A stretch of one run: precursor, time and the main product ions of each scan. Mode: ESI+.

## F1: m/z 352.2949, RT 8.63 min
98.9840 = 53,
113.0777 = 54,
121.0653 = 45,
125.0009 = 47,
126.0025 = 44,
127.0951 = 58,
139.0793 = 45,
140.1422 = 49,
163.1459 = 57,
166.0696 = 45,
184.0752 = 999,
185.0757 = 72,
186.0793 = 64,
203.1442 = 44,
237.1143 = 46,
240.9142 = 77,
256.2652 = 148,
264.2705 = 417,
265.2726 = 93,
266.2778 = 86,
284.2935 = 55,
290.9121 = 61

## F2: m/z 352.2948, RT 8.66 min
95.0790 = 39,
104.1097 = 40,
107.9666 = 58,
125.0014 = 85,
184.0743 = 999,
185.0774 = 41,
224.1673 = 40,
225.1099 = 45,
236.2417 = 40,
239.2324 = 42,
240.9204 = 49,
244.2215 = 43,
256.2670 = 159,
258.2675 = 39,
264.2730 = 649,
265.1023 = 43,
265.2740 = 222,
266.2721 = 46,
285.1432 = 44,
287.1732 = 41,
299.9046 = 51,
350.1832 = 59

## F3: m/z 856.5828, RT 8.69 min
184.0762 = 999,
185.0766 = 362,
283.0211 = 111,
378.9352 = 120,
403.8474 = 131,
436.7887 = 150,
472.2878 = 109,
522.5982 = 118,
552.3605 = 139,
603.8552 = 124,
605.8326 = 116,
612.7839 = 109,
670.2339 = 124,
702.7122 = 144,
705.5110 = 111,
717.7857 = 180,
790.5748 = 197,
792.5853 = 120,
808.5896 = 120,
853.6898 = 156,
854.7880 = 120,
856.5773 = 909

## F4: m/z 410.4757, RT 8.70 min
97.1001 = 102,
104.1069 = 90,
116.0514 = 73,
125.0037 = 107,
162.9479 = 120,
163.0163 = 74,
186.2242 = 110,
240.9204 = 65,
242.2835 = 108,
243.2924 = 85,
264.2706 = 183,
279.0828 = 74,
295.1946 = 65,
304.2997 = 63,
305.2358 = 85,
341.2538 = 70,
343.1914 = 76,
362.2668 = 138,
371.2841 = 93,
371.3263 = 67,
372.2511 = 69,
410.4755 = 999

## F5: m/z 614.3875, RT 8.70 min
126.0545 = 151,
138.0564 = 999,
139.0681 = 137,
144.0709 = 207,
168.0669 = 763,
186.0779 = 360,
187.0857 = 119,
204.0880 = 742,
205.1010 = 120,
222.1042 = 104,
247.2415 = 98,
253.2705 = 114,
264.2691 = 506,
265.2753 = 181,
282.2804 = 171,
283.3045 = 137,
366.1416 = 423,
502.5024 = 133,
503.5047 = 125,
520.5151 = 628,
521.5142 = 351,
570.2348 = 107

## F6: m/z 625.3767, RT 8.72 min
186.0791 = 210,
226.9513 = 182,
256.2608 = 196,
264.2702 = 999,
265.2719 = 287,
309.9093 = 179,
335.1490 = 142,
373.0925 = 159,
388.1216 = 145,
415.1721 = 148,
424.0389 = 148,
424.9036 = 150,
444.8758 = 145,
502.4989 = 278,
503.5000 = 170,
520.5116 = 601,
541.2705 = 167,
581.2466 = 153,
616.3813 = 403,
616.8814 = 176,
617.8886 = 159,
625.3675 = 148

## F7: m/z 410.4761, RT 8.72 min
95.0825 = 65,
104.1118 = 57,
131.0838 = 54,
150.1317 = 60,
153.0500 = 49,
180.0395 = 55,
180.9561 = 55,
184.0761 = 54,
186.2185 = 63,
214.2613 = 49,
248.1561 = 57,
258.1108 = 46,
264.2712 = 108,
276.8895 = 46,
294.2243 = 55,
321.2100 = 87,
339.2223 = 170,
362.2625 = 52,
362.7854 = 54,
362.8499 = 56,
372.2626 = 65,
410.4753 = 999

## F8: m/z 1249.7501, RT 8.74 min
525.3320 = 229,
556.5453 = 166,
599.5056 = 198,
725.5520 = 265,
726.5688 = 177,
740.5443 = 198,
742.5658 = 317,
780.6578 = 182,
794.6100 = 203,
798.6544 = 239,
809.5803 = 224,
818.6146 = 166,
819.6000 = 182,
880.6466 = 208,
909.5296 = 166,
950.0530 = 177,
1113.6604 = 166,
1147.9718 = 281,
1151.5012 = 229,
1164.1239 = 265,
1165.6047 = 234,
1249.7438 = 999

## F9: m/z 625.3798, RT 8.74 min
139.0605 = 174,
168.0746 = 176,
204.0870 = 157,
248.2470 = 179,
264.2702 = 999,
265.2777 = 269,
282.2746 = 240,
367.1349 = 157,
388.1177 = 274,
401.2200 = 162,
420.8932 = 132,
444.8490 = 135,
497.2535 = 157,
497.7509 = 130,
502.5003 = 272,
520.5091 = 321,
523.3451 = 149,
559.1447 = 157,
616.3752 = 362,
616.8729 = 340,
617.3767 = 132,
622.0403 = 301

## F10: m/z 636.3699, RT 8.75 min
106.9515 = 375,
158.9559 = 402,
168.0680 = 724,
204.0955 = 476,
226.9569 = 623,
250.1855 = 329,
265.9682 = 396,
292.1150 = 389,
321.0524 = 402,
362.9211 = 758,
366.1422 = 999,
367.1578 = 329,
410.4734 = 396,
430.9125 = 523,
504.8089 = 409,
520.5034 = 335,
522.5259 = 375,
556.3716 = 369,
633.3641 = 758,
633.8655 = 731,
634.3506 = 657,
634.8683 = 369

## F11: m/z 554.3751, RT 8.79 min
129.9878 = 343,
158.9610 = 522,
195.1765 = 373,
226.9531 = 760,
264.9306 = 358,
278.1460 = 335,
284.9046 = 298,
288.9219 = 559,
321.2043 = 358,
333.2026 = 298,
334.2715 = 343,
351.8832 = 291,
358.2659 = 403,
465.2599 = 306,
474.8257 = 291,
491.1438 = 328,
518.3217 = 328,
552.2202 = 388,
552.3585 = 611,
552.5803 = 276,
552.6412 = 350,
554.3762 = 999

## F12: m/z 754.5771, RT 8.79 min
158.9735 = 259,
184.0727 = 999,
185.0759 = 239,
189.1349 = 259,
265.2481 = 251,
269.2303 = 235,
306.2903 = 270,
307.2924 = 227,
335.2620 = 235,
337.2743 = 368,
339.2913 = 384,
361.2935 = 262,
363.2938 = 540,
392.3203 = 235,
415.1519 = 231,
415.1843 = 247,
421.0688 = 259,
502.8791 = 317,
569.4583 = 262,
602.2571 = 243,
752.5150 = 235,
752.5582 = 313

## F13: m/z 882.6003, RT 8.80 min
104.1077 = 166,
158.9710 = 134,
184.0750 = 281,
185.0868 = 127,
326.0771 = 106,
420.8892 = 118,
515.8101 = 136,
523.1812 = 136,
525.3320 = 129,
577.5179 = 131,
616.4647 = 122,
625.5356 = 106,
689.9767 = 131,
694.5323 = 106,
744.5466 = 122,
788.7583 = 111,
793.5949 = 127,
816.5858 = 115,
819.6285 = 108,
839.5131 = 127,
879.7053 = 159,
882.5961 = 999

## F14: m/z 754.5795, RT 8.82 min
184.0739 = 999,
185.0767 = 260,
240.9266 = 287,
308.2893 = 291,
330.9128 = 273,
337.2765 = 287,
339.2917 = 376,
361.2757 = 296,
363.2905 = 878,
365.3036 = 255,
392.2906 = 251,
394.9106 = 260,
569.4704 = 314,
604.8289 = 251,
613.5583 = 367,
614.5539 = 636,
622.7661 = 314,
698.4716 = 305,
702.7913 = 273,
709.5203 = 493,
710.5578 = 318,
725.5739 = 322

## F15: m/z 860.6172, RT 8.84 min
184.0764 = 999,
185.1409 = 205,
262.2534 = 351,
263.2552 = 199,
265.2708 = 189,
439.1836 = 179,
501.4754 = 195,
518.5002 = 699,
519.4965 = 446,
601.5229 = 241,
601.5588 = 205,
636.2881 = 221,
666.4838 = 231,
667.4969 = 208,
674.5585 = 257,
726.5612 = 247,
727.5773 = 182,
790.5847 = 260,
796.6188 = 182,
842.6210 = 192,
857.7388 = 208,
858.6152 = 238

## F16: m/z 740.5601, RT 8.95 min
120.9679 = 157,
146.9812 = 102,
151.1478 = 99,
158.9651 = 113,
164.0090 = 171,
166.0132 = 113,
181.7822 = 97,
184.0764 = 999,
185.0881 = 117,
329.2395 = 109,
355.2437 = 122,
409.3331 = 101,
558.4924 = 113,
575.5318 = 120,
597.4835 = 108,
601.5256 = 425,
602.5310 = 312,
681.4917 = 252,
681.6014 = 111,
683.4887 = 166,
738.5200 = 120,
740.5638 = 200

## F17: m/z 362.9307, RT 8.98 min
135.0022 = 179,
138.9690 = 359,
158.9640 = 999,
226.9523 = 676,
227.2470 = 67,
235.8473 = 154,
246.9192 = 225,
248.9028 = 225,
278.9100 = 164,
279.8980 = 195,
292.3395 = 61,
293.0477 = 359,
294.9519 = 195,
300.8842 = 415,
320.2919 = 149,
332.2696 = 108,
341.1987 = 415,
341.2502 = 405,
361.2254 = 164,
361.2518 = 210

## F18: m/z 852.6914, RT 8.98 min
184.0758 = 999,
185.0759 = 115,
200.9602 = 108,
291.0037 = 90,
380.9603 = 83,
466.8539 = 102,
495.3175 = 154,
586.4450 = 90,
590.4714 = 93,
591.5600 = 103,
601.5247 = 90,
604.7897 = 91,
698.7504 = 127,
741.5737 = 83,
782.5737 = 130,
783.5777 = 105,
784.5774 = 93,
797.5356 = 107,
850.5802 = 110,
850.6744 = 108,
850.7228 = 95,
852.6840 = 164

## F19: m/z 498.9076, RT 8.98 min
90.9801 = 148,
123.0422 = 167,
146.9855 = 151,
148.9343 = 142,
158.9679 = 385,
159.9713 = 95,
226.1622 = 103,
226.9524 = 999,
239.0921 = 151,
255.1712 = 114,
283.2509 = 181,
300.9188 = 179,
338.3080 = 201,
345.2138 = 128,
360.2123 = 103,
371.7713 = 167,
452.2759 = 100,
455.3199 = 109,
458.3528 = 95,
458.8430 = 170,
496.3279 = 117,
497.3222 = 137

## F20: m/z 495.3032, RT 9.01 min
125.0193 = 51,
135.0022 = 47,
158.9685 = 75,
159.1668 = 34,
171.0668 = 52,
175.0015 = 70,
197.2030 = 64,
220.9400 = 91,
220.9726 = 20,
262.1585 = 66,
273.1468 = 39,
332.8975 = 51,
337.1194 = 19,
342.8476 = 35,
363.2025 = 39,
382.3677 = 61,
409.2888 = 57,
490.8219 = 45,
493.2077 = 74,
495.3047 = 999

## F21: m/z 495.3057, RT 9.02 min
135.0508 = 85,
158.9694 = 106,
220.9296 = 120,
226.9561 = 89,
228.7616 = 58,
237.1051 = 85,
241.9192 = 104,
255.0822 = 108,
266.9070 = 73,
271.0949 = 75,
279.2724 = 108,
321.8610 = 93,
365.8243 = 100,
374.8822 = 64,
376.8693 = 58,
382.3716 = 85,
382.8388 = 108,
386.8406 = 75,
480.2097 = 89,
490.3370 = 75,
493.2383 = 95,
495.3040 = 999

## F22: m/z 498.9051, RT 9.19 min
128.9574 = 214,
139.1497 = 404,
158.9657 = 999,
161.0555 = 285,
179.0741 = 339,
226.9543 = 547,
229.7379 = 149,
240.2629 = 291,
312.3245 = 303,
322.8610 = 214,
326.8827 = 137,
342.9471 = 262,
371.1691 = 321,
372.9195 = 149,
384.8859 = 321,
429.2885 = 208,
441.2924 = 256,
452.9406 = 214,
463.8786 = 131,
464.4661 = 155,
496.3177 = 297,
496.8455 = 268

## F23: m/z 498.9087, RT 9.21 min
90.9752 = 243,
109.0300 = 326,
158.9650 = 999,
160.9722 = 116,
173.0220 = 304,
197.1807 = 226,
226.9533 = 491,
227.9586 = 215,
232.1150 = 199,
238.1175 = 226,
240.9359 = 270,
244.9218 = 265,
292.9115 = 292,
310.2843 = 33,
322.8651 = 215,
322.8901 = 326,
434.2718 = 182,
457.2372 = 210,
497.2573 = 221,
497.3203 = 116

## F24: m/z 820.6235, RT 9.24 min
104.1077 = 85,
146.9812 = 122,
164.9237 = 81,
184.0756 = 999,
185.0774 = 98,
222.0122 = 85,
226.9621 = 81,
363.9312 = 73,
481.1696 = 87,
483.3418 = 97,
502.8880 = 84,
570.8861 = 98,
615.3732 = 75,
757.5295 = 74,
759.5327 = 97,
760.5409 = 147,
761.5370 = 171,
763.5676 = 125,
764.5629 = 107,
766.4600 = 73,
817.6047 = 85,
820.6229 = 178

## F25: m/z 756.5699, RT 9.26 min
146.9831 = 105,
149.1384 = 71,
150.1243 = 68,
164.0063 = 89,
164.9226 = 72,
184.0745 = 999,
287.2475 = 77,
307.3017 = 65,
309.1180 = 65,
337.2680 = 81,
337.2885 = 94,
339.3008 = 76,
362.2791 = 76,
363.2938 = 315,
364.2925 = 237,
387.2987 = 86,
419.2943 = 71,
537.0329 = 76,
613.5652 = 99,
697.4921 = 147,
697.5494 = 77,
754.5852 = 70

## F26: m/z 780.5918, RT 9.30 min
123.0797 = 339,
139.1520 = 369,
146.9847 = 436,
161.1338 = 388,
173.1372 = 345,
184.0757 = 860,
203.1839 = 388,
329.1607 = 375,
337.2736 = 623,
361.2791 = 999,
362.2815 = 533,
389.3077 = 557,
420.3246 = 533,
421.3221 = 345,
444.3454 = 448,
494.3842 = 400,
577.5240 = 400,
647.9427 = 418,
721.5275 = 418,
723.5073 = 520,
737.5605 = 339,
778.5412 = 357

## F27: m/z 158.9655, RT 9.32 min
104.0509 = 326,
132.0814 = 227,
143.0693 = 319,
144.0661 = 120,
145.0748 = 439,
146.0862 = 999

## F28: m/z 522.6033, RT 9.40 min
135.0022 = 34,
140.9609 = 34,
223.0573 = 29,
250.9258 = 31,
270.3058 = 28,
271.3243 = 38,
283.2610 = 24,
284.2935 = 34,
321.1936 = 33,
322.8734 = 40,
338.1324 = 28,
359.2574 = 37,
401.3117 = 27,
433.1982 = 29,
437.1631 = 21,
445.2227 = 28,
462.2512 = 27,
463.7715 = 33,
480.2751 = 42,
520.2719 = 16,
520.8440 = 36,
522.6018 = 999

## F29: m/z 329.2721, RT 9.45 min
120.9649 = 358,
127.1579 = 472,
183.0590 = 243,
184.0735 = 999,
185.0814 = 331,
191.0749 = 378,
192.9364 = 223,
213.0105 = 344,
222.9087 = 351,
233.0681 = 419,
233.0894 = 324,
236.2398 = 439,
237.2511 = 432,
262.1392 = 317,
264.2702 = 331,
265.2740 = 290,
286.3105 = 283,
287.1429 = 270,
289.1594 = 655,
307.1965 = 216,
327.2030 = 283,
327.3794 = 391

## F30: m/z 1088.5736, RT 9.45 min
77.1011 = 327,
104.1077 = 487,
216.9205 = 369,
270.9704 = 327,
461.2291 = 353,
469.2004 = 420,
697.5305 = 386,
719.0019 = 311,
744.8779 = 495,
756.5909 = 353,
782.5886 = 327,
790.5591 = 319,
793.5837 = 311,
809.5690 = 520,
816.6359 = 344,
831.2300 = 520,
884.6163 = 999,
893.0751 = 311,
996.5356 = 319,
1022.7471 = 462,
1051.7178 = 336,
1086.7240 = 437

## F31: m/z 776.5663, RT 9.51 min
122.0970 = 69,
133.1058 = 92,
145.1071 = 86,
164.0099 = 151,
184.0760 = 999,
185.0790 = 108,
200.1541 = 67,
241.2016 = 65,
265.9682 = 71,
311.3159 = 61,
361.2777 = 311,
387.2933 = 114,
416.2953 = 101,
429.2556 = 68,
439.1503 = 62,
591.5562 = 61,
631.5679 = 68,
635.5439 = 73,
655.7524 = 63,
773.6262 = 80,
774.5311 = 66,
774.6346 = 121

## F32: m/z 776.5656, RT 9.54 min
121.1050 = 53,
146.0027 = 53,
164.0149 = 109,
184.0753 = 999,
185.0787 = 80,
361.2757 = 241,
362.2850 = 51,
387.2915 = 152,
391.2764 = 83,
417.2936 = 80,
479.4817 = 64,
494.3821 = 53,
498.8704 = 54,
591.5548 = 105,
648.7535 = 60,
707.5016 = 110,
732.5257 = 52,
733.5283 = 92,
767.6010 = 65,
773.5458 = 80,
773.6752 = 53,
774.6393 = 116

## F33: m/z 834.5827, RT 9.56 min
146.9819 = 394,
184.0761 = 736,
225.9707 = 185,
226.9504 = 313,
362.9283 = 232,
388.2942 = 191,
546.2315 = 211,
602.8384 = 171,
697.5361 = 492,
698.5353 = 429,
699.5267 = 197,
707.5062 = 443,
747.4908 = 275,
763.0807 = 188,
766.5756 = 999,
767.5754 = 530,
768.4835 = 182,
768.5811 = 177,
775.5475 = 495,
776.5873 = 290,
832.0794 = 211,
832.5878 = 237

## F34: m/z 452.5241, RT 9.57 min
124.9414 = 97,
135.0022 = 102,
193.0940 = 47,
203.9165 = 130,
214.2468 = 142,
229.2706 = 127,
230.9280 = 110,
256.2660 = 112,
295.1638 = 194,
296.8999 = 102,
301.1536 = 62,
359.2687 = 100,
381.9981 = 42,
387.7845 = 97,
450.3479 = 107,
452.5201 = 999

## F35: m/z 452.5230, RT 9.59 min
96.0850 = 66,
152.0496 = 33,
228.2729 = 150,
242.2829 = 102,
263.0873 = 62,
277.1843 = 51,
289.9116 = 55,
297.1469 = 49,
300.2632 = 84,
320.1316 = 36,
322.8758 = 58,
323.8695 = 45,
329.1751 = 61,
371.1652 = 80,
385.1788 = 28,
414.2521 = 41,
433.2480 = 92,
449.8750 = 32,
450.3437 = 45,
452.5219 = 999

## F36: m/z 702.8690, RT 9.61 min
97.0707 = 176,
119.0832 = 213,
124.9993 = 198,
125.0927 = 220,
146.9879 = 180,
158.9643 = 386,
184.0755 = 966,
226.9520 = 999,
227.9570 = 349,
228.9603 = 220,
256.0654 = 165,
279.2757 = 231,
285.1533 = 279,
294.9384 = 309,
310.9227 = 176,
321.2079 = 169,
339.2942 = 209,
362.9294 = 786,
406.2265 = 173,
466.8668 = 220,
470.7968 = 180,
700.5244 = 173

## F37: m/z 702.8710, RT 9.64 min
158.9760 = 95,
162.9452 = 84,
183.0940 = 82,
184.0745 = 428,
185.0784 = 108,
226.9528 = 999,
239.1321 = 90,
294.3233 = 95,
294.9421 = 175,
309.1320 = 88,
311.2562 = 93,
337.2742 = 245,
338.2818 = 90,
362.9301 = 233,
366.9214 = 85,
476.8965 = 90,
489.3635 = 95,
515.9141 = 82,
541.5159 = 84,
563.5140 = 82,
699.4977 = 85,
700.4850 = 137

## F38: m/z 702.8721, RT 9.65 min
142.0191 = 204,
158.9810 = 194,
184.0740 = 999,
193.0801 = 194,
226.9547 = 951,
227.9609 = 311,
237.2216 = 169,
243.2831 = 187,
264.2410 = 204,
283.2208 = 180,
294.9527 = 194,
313.2784 = 173,
333.2826 = 173,
337.2806 = 176,
338.2824 = 225,
354.9062 = 187,
362.9299 = 560,
419.2454 = 180,
458.8472 = 173,
541.5067 = 211,
700.4774 = 332,
700.5225 = 218

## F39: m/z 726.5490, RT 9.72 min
105.0725 = 214,
134.9999 = 283,
158.9710 = 255,
164.0088 = 243,
165.0095 = 206,
189.1704 = 202,
249.1729 = 255,
307.3047 = 218,
339.2892 = 271,
361.2782 = 210,
362.2738 = 287,
364.2675 = 404,
392.2928 = 295,
585.5289 = 999,
586.5376 = 902,
589.5512 = 279,
605.5535 = 214,
640.8194 = 206,
682.4799 = 226,
683.2376 = 441,
686.4630 = 255,
724.3912 = 210

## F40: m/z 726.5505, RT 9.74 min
142.1638 = 173,
164.0139 = 170,
184.0782 = 190,
187.1532 = 170,
200.9566 = 218,
225.2563 = 173,
226.9521 = 226,
270.2305 = 252,
281.2938 = 314,
287.2407 = 170,
294.9416 = 238,
330.2700 = 173,
337.2823 = 215,
339.3026 = 221,
361.2726 = 260,
362.2796 = 167,
458.8813 = 246,
585.5268 = 999,
586.5298 = 639,
589.5689 = 209,
666.4709 = 235,
724.5334 = 266

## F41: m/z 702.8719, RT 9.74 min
121.1084 = 144,
123.1173 = 153,
135.1179 = 144,
150.1372 = 146,
161.1338 = 163,
184.0767 = 867,
226.9532 = 999,
279.2699 = 146,
294.9382 = 216,
329.2365 = 141,
337.2769 = 970,
338.2802 = 496,
339.2842 = 151,
357.1518 = 151,
362.9330 = 242,
364.2632 = 309,
390.8553 = 146,
408.8984 = 141,
439.5090 = 168,
526.8339 = 170,
559.5220 = 204,
594.9484 = 158

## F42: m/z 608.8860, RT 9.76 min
135.0022 = 262,
136.0077 = 148,
137.0541 = 145,
153.0525 = 148,
155.1425 = 163,
177.1644 = 145,
191.0694 = 151,
200.9533 = 999,
201.9659 = 219,
205.1232 = 154,
226.9574 = 287,
268.9496 = 182,
271.9868 = 151,
305.9525 = 154,
339.2751 = 200,
362.9333 = 151,
395.1993 = 179,
491.8762 = 179,
513.4218 = 166,
531.4852 = 166,
539.3506 = 154,
543.5092 = 173

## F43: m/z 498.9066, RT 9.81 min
90.9809 = 162,
158.9657 = 999,
159.9721 = 145,
162.9452 = 101,
174.9409 = 125,
178.1034 = 82,
204.0700 = 111,
226.9576 = 270,
230.9280 = 104,
231.9332 = 101,
235.1296 = 84,
249.9180 = 70,
283.1203 = 142,
311.1508 = 77,
323.8695 = 138,
339.1761 = 118,
343.1314 = 82,
364.8733 = 145,
454.3437 = 97,
455.2987 = 118,
495.5820 = 121,
497.3425 = 80

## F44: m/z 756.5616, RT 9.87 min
95.0868 = 126,
146.9838 = 413,
173.0220 = 160,
183.0907 = 709,
184.0750 = 999,
198.9677 = 151,
226.9542 = 371,
294.9553 = 134,
339.2946 = 450,
363.2925 = 143,
367.3447 = 173,
458.8444 = 132,
573.4862 = 268,
574.4893 = 317,
575.5141 = 158,
613.5729 = 224,
697.4800 = 345,
698.4855 = 166,
699.4937 = 149,
702.1794 = 130,
754.5947 = 258,
756.5562 = 695

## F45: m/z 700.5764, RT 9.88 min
121.1028 = 57,
184.0742 = 328,
226.9530 = 170,
252.2707 = 186,
256.2680 = 43,
264.2710 = 999,
265.2724 = 260,
282.2812 = 139,
283.2853 = 60,
337.2761 = 271,
338.2819 = 79,
339.2917 = 48,
362.9319 = 113,
364.2647 = 72,
430.9230 = 76,
502.5013 = 156,
503.5091 = 134,
504.5173 = 64,
520.5124 = 298,
521.5154 = 118,
682.5618 = 127,
683.5674 = 61

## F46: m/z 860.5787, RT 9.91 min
184.0725 = 464,
208.0065 = 165,
226.9522 = 272,
378.2808 = 192,
414.2812 = 202,
416.1906 = 192,
450.9098 = 165,
466.5347 = 263,
467.5449 = 333,
509.3263 = 177,
587.5541 = 229,
630.9030 = 199,
675.5475 = 168,
722.5580 = 327,
723.5653 = 394,
761.2291 = 168,
792.4684 = 180,
792.5981 = 999,
793.5903 = 458,
794.6030 = 290,
795.6031 = 195,
808.5936 = 220

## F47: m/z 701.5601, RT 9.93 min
123.0488 = 103,
158.9643 = 153,
184.0751 = 872,
185.0793 = 181,
186.0791 = 106,
226.9537 = 600,
227.9563 = 106,
256.2660 = 101,
261.2506 = 90,
263.2415 = 174,
264.2706 = 513,
266.2845 = 135,
279.2701 = 153,
337.2784 = 999,
338.2811 = 133,
339.2855 = 136,
362.9292 = 207,
364.2647 = 243,
560.5270 = 117,
561.5262 = 98,
563.5488 = 104,
699.0082 = 91

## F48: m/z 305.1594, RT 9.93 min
166.9016 = 53,
212.2392 = 999,
213.2400 = 517,
245.0651 = 315,
259.1318 = 456,
261.1373 = 438,
279.0695 = 210,
288.1454 = 394,
305.1596 = 727

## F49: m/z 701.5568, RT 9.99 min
147.1183 = 82,
158.9651 = 119,
182.1634 = 87,
184.0748 = 999,
186.0737 = 86,
195.1097 = 87,
200.9559 = 136,
213.0163 = 79,
226.9529 = 768,
227.9616 = 84,
255.9603 = 77,
265.2708 = 127,
294.9425 = 222,
294.9758 = 83,
337.2769 = 552,
338.2803 = 185,
339.2917 = 150,
340.2959 = 77,
362.9301 = 137,
364.2642 = 190,
438.3058 = 99,
559.5228 = 156

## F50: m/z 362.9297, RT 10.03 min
156.9500 = 301,
158.9612 = 999,
165.0939 = 308,
226.9541 = 370,
345.2360 = 301,
346.2166 = 281,
349.1669 = 205,
361.2292 = 623,
361.4145 = 68

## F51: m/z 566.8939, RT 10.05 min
90.9752 = 210,
158.9659 = 799,
159.9662 = 109,
181.0879 = 148,
221.1205 = 89,
226.9527 = 999,
227.8835 = 105,
227.9586 = 105,
230.9280 = 82,
273.1139 = 95,
282.2804 = 87,
284.2969 = 93,
292.0367 = 113,
294.9382 = 82,
300.3184 = 95,
321.1687 = 101,
396.1851 = 130,
468.3085 = 109,
472.0586 = 97,
494.8114 = 124,
520.5079 = 124,
565.3597 = 113

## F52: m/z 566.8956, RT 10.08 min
123.0422 = 80,
136.1143 = 126,
158.9641 = 287,
208.1586 = 62,
226.9531 = 999,
227.9522 = 73,
246.9005 = 64,
282.2770 = 137,
284.3003 = 74,
294.9382 = 70,
309.3455 = 71,
310.3124 = 67,
323.8707 = 58,
348.3641 = 82,
391.3315 = 61,
465.2856 = 70,
498.1506 = 59,
530.5450 = 77,
564.3854 = 59,
564.6454 = 59,
565.2698 = 65,
565.3030 = 85

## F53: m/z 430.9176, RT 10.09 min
107.0854 = 141,
121.1028 = 141,
124.0509 = 135,
147.0796 = 128,
158.9663 = 890,
163.1146 = 177,
165.0929 = 999,
167.0739 = 124,
172.0939 = 130,
173.0927 = 137,
175.1129 = 259,
177.0894 = 440,
177.1617 = 124,
179.0688 = 124,
201.1309 = 191,
205.1228 = 307,
219.1453 = 225,
226.9551 = 299,
233.1567 = 130,
345.2878 = 133,
383.3997 = 133,
402.4088 = 154

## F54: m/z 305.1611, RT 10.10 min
193.0304 = 324,
212.2352 = 635,
236.1378 = 432,
252.1663 = 40,
276.1515 = 203,
303.1428 = 520,
305.1596 = 999

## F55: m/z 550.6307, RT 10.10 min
122.0948 = 75,
255.1236 = 67,
308.9151 = 75,
309.2020 = 104,
313.1835 = 81,
322.8758 = 59,
330.8889 = 79,
345.2286 = 82,
351.2190 = 48,
378.4047 = 98,
401.7823 = 61,
403.2037 = 73,
413.1430 = 63,
421.8329 = 52,
482.2767 = 107,
493.5682 = 111,
533.5381 = 67,
535.5949 = 63,
544.7069 = 44,
545.9617 = 48,
548.6027 = 100,
550.6343 = 999

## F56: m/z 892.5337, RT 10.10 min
220.0328 = 159,
226.9626 = 156,
235.1449 = 173,
284.0185 = 173,
364.9304 = 165,
459.3717 = 159,
466.5359 = 240,
470.3219 = 162,
488.9410 = 176,
536.3414 = 188,
587.5578 = 234,
610.9084 = 165,
647.4058 = 162,
697.4958 = 323,
756.5533 = 999,
757.1110 = 191,
757.5638 = 704,
758.5447 = 254,
759.5663 = 234,
808.6199 = 173,
824.5131 = 159,
825.5403 = 185

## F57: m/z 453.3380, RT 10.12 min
123.0422 = 147,
179.9781 = 71,
187.0379 = 999,
188.0375 = 112,
189.0145 = 48,
191.8597 = 58,
204.9608 = 107,
205.0523 = 127,
222.9473 = 145,
232.9253 = 119,
240.2289 = 145,
247.0975 = 114,
252.9570 = 109,
301.2330 = 117,
306.9524 = 66,
349.2375 = 99,
371.1611 = 101,
385.2374 = 129,
389.9902 = 51,
408.3754 = 155,
411.3247 = 76,
451.3114 = 114

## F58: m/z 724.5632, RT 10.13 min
140.0691 = 278,
158.9682 = 250,
164.0078 = 427,
184.0742 = 592,
185.0800 = 242,
242.9263 = 242,
261.2216 = 250,
337.2776 = 608,
338.2799 = 403,
339.2964 = 367,
439.2195 = 266,
540.4805 = 536,
541.4792 = 262,
585.5353 = 737,
586.6426 = 270,
664.4777 = 637,
667.5062 = 451,
679.4719 = 286,
681.4857 = 270,
682.4799 = 258,
722.5312 = 254,
724.5672 = 999

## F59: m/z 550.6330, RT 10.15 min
123.0444 = 78,
162.0522 = 68,
226.9711 = 88,
230.9340 = 57,
237.9609 = 74,
264.2702 = 74,
270.9802 = 61,
298.3557 = 57,
302.9210 = 66,
311.2913 = 74,
313.1899 = 78,
321.2507 = 87,
333.2535 = 77,
358.2094 = 60,
378.4086 = 65,
379.1910 = 88,
380.1799 = 64,
482.2573 = 60,
507.3968 = 64,
548.4199 = 69,
548.5037 = 61,
550.6340 = 999

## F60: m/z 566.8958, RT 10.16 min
90.9771 = 142,
109.1007 = 101,
129.1066 = 118,
135.0068 = 91,
150.1313 = 128,
153.0919 = 101,
158.9639 = 324,
160.0015 = 91,
221.1146 = 111,
226.9530 = 999,
227.9519 = 93,
230.9310 = 97,
250.1446 = 91,
281.3015 = 118,
282.2857 = 132,
310.3124 = 120,
366.1404 = 118,
390.8435 = 107,
505.3233 = 109,
564.6596 = 95,
565.2131 = 91,
565.3707 = 105

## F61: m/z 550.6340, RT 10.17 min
135.0042 = 87,
141.9906 = 102,
143.0074 = 76,
184.0836 = 90,
208.9433 = 88,
209.0699 = 102,
226.9594 = 102,
230.9250 = 78,
239.9699 = 106,
298.9178 = 87,
314.1914 = 104,
337.1011 = 87,
345.1251 = 104,
421.0974 = 82,
424.7811 = 92,
450.7704 = 83,
482.2748 = 102,
490.8263 = 97,
492.5670 = 75,
539.3044 = 82,
548.3499 = 116,
550.6304 = 999

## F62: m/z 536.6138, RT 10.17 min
129.9884 = 170,
158.9559 = 104,
174.9541 = 82,
181.0879 = 88,
210.0869 = 108,
229.1892 = 114,
265.9552 = 70,
266.9786 = 52,
282.2837 = 76,
307.1512 = 124,
343.8729 = 108,
367.0435 = 68,
422.8349 = 72,
471.4059 = 52,
475.2899 = 106,
480.2969 = 78,
482.5371 = 80,
533.3083 = 94,
533.3542 = 88,
534.4119 = 134,
534.6173 = 78,
536.6088 = 999

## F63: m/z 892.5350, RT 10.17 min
158.9622 = 204,
214.1215 = 197,
217.0994 = 214,
243.9386 = 204,
252.2769 = 214,
264.2589 = 184,
271.9869 = 217,
353.2958 = 194,
357.2120 = 210,
477.4922 = 220,
530.5432 = 311,
548.5417 = 324,
549.5466 = 388,
550.5353 = 264,
587.5424 = 257,
604.3151 = 197,
733.5312 = 214,
756.5624 = 999,
757.5690 = 344,
758.5612 = 210,
825.5627 = 261,
872.6572 = 277

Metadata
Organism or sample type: Homo sapiens
Acquired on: maXis
Method: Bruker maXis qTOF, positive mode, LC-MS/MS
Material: sputum
Extract: ethyl acetate then methanol
Clinical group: cystic fibrosis
Title: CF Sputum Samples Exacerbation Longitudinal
